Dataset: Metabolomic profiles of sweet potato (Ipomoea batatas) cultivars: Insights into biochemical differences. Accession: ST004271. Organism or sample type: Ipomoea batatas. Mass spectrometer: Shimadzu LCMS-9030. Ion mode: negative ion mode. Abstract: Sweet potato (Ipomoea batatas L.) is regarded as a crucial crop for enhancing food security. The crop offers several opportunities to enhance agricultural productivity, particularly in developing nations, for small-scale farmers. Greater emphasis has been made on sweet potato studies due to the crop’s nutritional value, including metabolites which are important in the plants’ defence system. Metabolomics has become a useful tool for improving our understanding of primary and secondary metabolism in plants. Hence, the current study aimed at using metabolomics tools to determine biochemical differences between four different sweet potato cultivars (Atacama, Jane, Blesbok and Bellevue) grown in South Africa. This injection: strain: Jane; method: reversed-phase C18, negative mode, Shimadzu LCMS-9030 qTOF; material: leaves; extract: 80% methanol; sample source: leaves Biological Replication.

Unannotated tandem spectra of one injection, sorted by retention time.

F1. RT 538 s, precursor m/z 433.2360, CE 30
152.9955 999

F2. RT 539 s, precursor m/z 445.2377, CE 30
277.2164 999

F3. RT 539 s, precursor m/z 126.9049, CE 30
126.9035 999

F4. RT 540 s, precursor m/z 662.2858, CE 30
152.9959 640
171.0054 999

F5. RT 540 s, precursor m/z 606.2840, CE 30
451.5411 147
505.2208 999
505.3288 416
520.2383 748

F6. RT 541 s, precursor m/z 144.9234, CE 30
100.9331 999

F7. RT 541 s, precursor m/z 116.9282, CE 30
100.9255 999

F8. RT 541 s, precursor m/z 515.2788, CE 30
173.0443 36
179.0364 72
191.0540 53
279.2354 64
347.2602 999
348.1401 48

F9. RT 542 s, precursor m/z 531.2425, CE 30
531.2422 999

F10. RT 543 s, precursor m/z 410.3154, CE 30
410.3148 999

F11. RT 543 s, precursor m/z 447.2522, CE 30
279.2334 999

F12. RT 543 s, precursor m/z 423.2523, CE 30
255.2330 999

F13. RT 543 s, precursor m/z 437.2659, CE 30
269.2487 999

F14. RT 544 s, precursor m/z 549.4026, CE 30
549.5272 999

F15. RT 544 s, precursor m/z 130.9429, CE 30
100.9337 999

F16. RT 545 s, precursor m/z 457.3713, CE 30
295.2462 114
313.2567 141
367.3054 114
385.3154 999
457.3735 393

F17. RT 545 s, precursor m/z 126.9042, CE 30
126.9044 999

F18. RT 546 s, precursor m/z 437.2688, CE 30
269.2480 999
397.4642 90

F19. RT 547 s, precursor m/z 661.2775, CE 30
152.9964 942
171.0059 999
255.2343 201
433.2403 441
661.2787 429

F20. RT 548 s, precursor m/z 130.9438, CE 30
100.9317 999

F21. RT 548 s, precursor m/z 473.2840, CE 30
205.1585 33
236.4201 15
473.2851 999

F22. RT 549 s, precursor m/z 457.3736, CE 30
313.2567 94
367.3025 94
385.3153 999
457.3712 437

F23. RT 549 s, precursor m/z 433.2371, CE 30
152.9954 999

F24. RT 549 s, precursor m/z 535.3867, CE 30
489.3795 999

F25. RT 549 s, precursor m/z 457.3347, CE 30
117.0348 107
313.2593 175
385.3156 999
457.3375 196

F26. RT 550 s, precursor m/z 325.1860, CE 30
183.0125 918
325.1816 999

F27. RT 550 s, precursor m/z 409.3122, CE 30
409.3116 999

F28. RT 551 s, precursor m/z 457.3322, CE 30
117.0345 557
161.0226 79
313.2580 124
367.3093 55
385.3144 999
457.3335 557

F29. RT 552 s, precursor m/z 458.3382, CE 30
117.0348 599
118.0391 289
386.3169 999
458.3372 782

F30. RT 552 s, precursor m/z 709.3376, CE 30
193.0502 772
277.2182 170
347.2592 310
349.2769 999
515.2770 399
517.2967 936

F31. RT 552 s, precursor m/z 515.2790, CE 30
191.0557 285
347.2597 999

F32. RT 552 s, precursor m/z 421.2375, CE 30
185.0220 999

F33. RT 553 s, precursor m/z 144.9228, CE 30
100.9341 999

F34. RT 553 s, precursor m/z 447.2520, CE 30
279.2327 999

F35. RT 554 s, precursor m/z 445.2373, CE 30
277.2170 999

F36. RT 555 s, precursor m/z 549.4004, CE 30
225.6893 528
283.1005 999

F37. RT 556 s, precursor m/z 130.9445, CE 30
100.9307 999

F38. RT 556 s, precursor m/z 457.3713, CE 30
117.0341 228
161.0249 81
313.2568 131
367.3025 56
385.2325 32
385.3170 999
457.3719 360

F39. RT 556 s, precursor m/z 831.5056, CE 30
358.1461 97
831.5046 999

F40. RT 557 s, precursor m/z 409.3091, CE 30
409.3114 999

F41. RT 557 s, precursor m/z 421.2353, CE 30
185.0223 999

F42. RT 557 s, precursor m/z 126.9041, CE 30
126.9044 999

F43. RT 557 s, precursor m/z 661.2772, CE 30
152.9954 999
171.0065 964
255.2329 159
279.2352 122
433.2383 354
661.2747 202

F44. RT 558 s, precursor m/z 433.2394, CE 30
152.9962 999

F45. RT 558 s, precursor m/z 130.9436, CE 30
100.9321 999

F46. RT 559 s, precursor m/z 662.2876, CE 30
152.9965 921
171.0055 999

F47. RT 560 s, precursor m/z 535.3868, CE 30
300.2603 457
489.3819 999

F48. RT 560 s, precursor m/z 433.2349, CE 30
152.9949 999

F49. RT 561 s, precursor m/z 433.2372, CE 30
152.9962 999

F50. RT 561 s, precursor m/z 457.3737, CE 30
117.0342 175
161.0248 50
313.2546 110
385.3142 999
457.3725 209

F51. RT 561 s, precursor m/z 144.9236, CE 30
100.9331 999

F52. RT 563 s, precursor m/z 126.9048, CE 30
126.9063 999

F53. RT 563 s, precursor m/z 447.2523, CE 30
279.2323 999

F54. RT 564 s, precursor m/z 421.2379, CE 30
185.0208 999

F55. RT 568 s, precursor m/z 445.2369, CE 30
277.2174 999

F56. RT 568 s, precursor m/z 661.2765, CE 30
152.9956 690
171.0054 999
255.2357 198
262.7180 62
433.2366 263
661.2770 259

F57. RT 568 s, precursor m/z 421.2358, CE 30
185.0213 999

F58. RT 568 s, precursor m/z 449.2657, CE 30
281.2482 999

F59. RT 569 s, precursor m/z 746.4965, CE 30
710.5284 999

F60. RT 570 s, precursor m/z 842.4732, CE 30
100.9326 501
130.9436 999

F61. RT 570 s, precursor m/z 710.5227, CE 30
102.4661 999

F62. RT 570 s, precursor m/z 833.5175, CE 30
202.7426 204
833.5194 999

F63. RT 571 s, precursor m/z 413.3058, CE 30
145.0290 284
413.3074 999

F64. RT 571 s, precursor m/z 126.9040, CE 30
126.9044 999

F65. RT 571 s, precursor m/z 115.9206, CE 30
102.4142 999

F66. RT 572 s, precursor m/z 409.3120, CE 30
335.2361 86
409.3122 999

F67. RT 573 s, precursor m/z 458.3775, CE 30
314.2625 120
386.3185 999
458.3780 410

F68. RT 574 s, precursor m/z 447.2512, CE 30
279.2325 999

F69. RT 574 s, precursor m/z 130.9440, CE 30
100.9327 999

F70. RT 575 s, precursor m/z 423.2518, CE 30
255.2324 999

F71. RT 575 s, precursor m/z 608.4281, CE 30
404.9557 999

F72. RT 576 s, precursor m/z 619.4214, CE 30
339.7353 999

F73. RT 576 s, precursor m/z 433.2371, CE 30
152.9957 999

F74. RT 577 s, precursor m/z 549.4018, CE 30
283.2598 583
517.3565 999

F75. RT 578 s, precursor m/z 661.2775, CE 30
152.9953 999
171.0071 856
433.2328 481

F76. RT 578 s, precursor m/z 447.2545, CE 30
279.2332 999

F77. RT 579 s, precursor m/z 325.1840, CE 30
183.0117 999
325.1843 825

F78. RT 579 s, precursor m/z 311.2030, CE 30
149.0969 999

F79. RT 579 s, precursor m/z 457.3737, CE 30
295.2427 42
313.2565 161
385.3159 999
457.3707 333

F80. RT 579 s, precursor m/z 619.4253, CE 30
353.1019 999

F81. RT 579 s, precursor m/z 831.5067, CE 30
831.5089 999

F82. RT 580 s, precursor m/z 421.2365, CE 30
185.0220 999

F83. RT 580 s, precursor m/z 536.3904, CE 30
490.3848 999

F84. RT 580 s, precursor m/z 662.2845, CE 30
171.0037 999

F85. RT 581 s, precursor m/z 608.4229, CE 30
442.6488 999

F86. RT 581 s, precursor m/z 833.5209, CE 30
833.5223 999

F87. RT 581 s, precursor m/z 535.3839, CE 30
489.3748 834
489.3859 999

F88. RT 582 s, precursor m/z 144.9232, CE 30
100.9333 999

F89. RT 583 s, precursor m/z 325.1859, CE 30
183.0124 999
184.0208 225

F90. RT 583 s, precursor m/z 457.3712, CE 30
277.7100 54
295.2484 103
313.2563 170
385.2387 31
385.3142 999
457.3726 287

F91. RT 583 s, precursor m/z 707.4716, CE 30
252.9046 143
276.7503 145
277.2176 999
279.2336 796

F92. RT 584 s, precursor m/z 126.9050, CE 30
126.9044 999

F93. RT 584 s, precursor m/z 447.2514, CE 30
279.2339 999

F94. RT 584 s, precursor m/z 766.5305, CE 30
123.3102 999

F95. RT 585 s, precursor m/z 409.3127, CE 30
335.2346 133
409.3141 999

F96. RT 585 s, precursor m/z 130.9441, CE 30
100.9335 999

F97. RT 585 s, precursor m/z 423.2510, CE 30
255.2324 999

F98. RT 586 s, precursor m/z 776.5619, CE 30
326.2692 297
730.5502 999

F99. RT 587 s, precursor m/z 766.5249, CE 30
730.5472 521
730.5590 518
766.5242 999

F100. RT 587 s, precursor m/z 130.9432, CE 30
100.9326 999

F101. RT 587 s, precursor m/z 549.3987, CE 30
131.7361 999

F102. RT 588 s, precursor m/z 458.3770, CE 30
317.6519 126
385.3102 276
386.3149 999
458.3712 202

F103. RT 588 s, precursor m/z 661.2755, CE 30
152.9960 999
171.0058 941
227.0325 217
231.1566 94
433.2336 403
661.2802 355

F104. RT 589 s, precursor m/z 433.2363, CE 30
152.9955 999

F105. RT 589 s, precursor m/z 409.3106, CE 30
176.0273 58
335.2460 223
409.3113 999

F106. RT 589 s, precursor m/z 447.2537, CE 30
279.2334 999

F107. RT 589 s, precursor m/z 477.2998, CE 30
309.2806 999

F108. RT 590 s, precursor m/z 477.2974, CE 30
309.2803 999

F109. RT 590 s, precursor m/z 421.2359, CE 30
185.0237 999

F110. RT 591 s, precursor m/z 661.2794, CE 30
152.9955 612
171.0061 999
433.2367 643
661.2715 287

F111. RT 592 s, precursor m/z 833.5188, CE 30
787.6169 860
833.5221 999

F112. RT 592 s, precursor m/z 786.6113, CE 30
786.6049 999

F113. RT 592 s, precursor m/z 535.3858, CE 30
489.3777 999

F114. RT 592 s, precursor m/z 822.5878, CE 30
786.6135 937
822.5897 999

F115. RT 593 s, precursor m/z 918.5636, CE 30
100.9333 402
130.9438 999
566.9790 139
795.1286 112
913.4504 105

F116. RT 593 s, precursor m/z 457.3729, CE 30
313.2576 122
385.3146 999
457.3719 348

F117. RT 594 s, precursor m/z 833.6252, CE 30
179.0558 77
383.3376 212
787.6139 999

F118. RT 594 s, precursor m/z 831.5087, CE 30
413.2099 298
664.8942 111
763.6434 105
831.5082 999
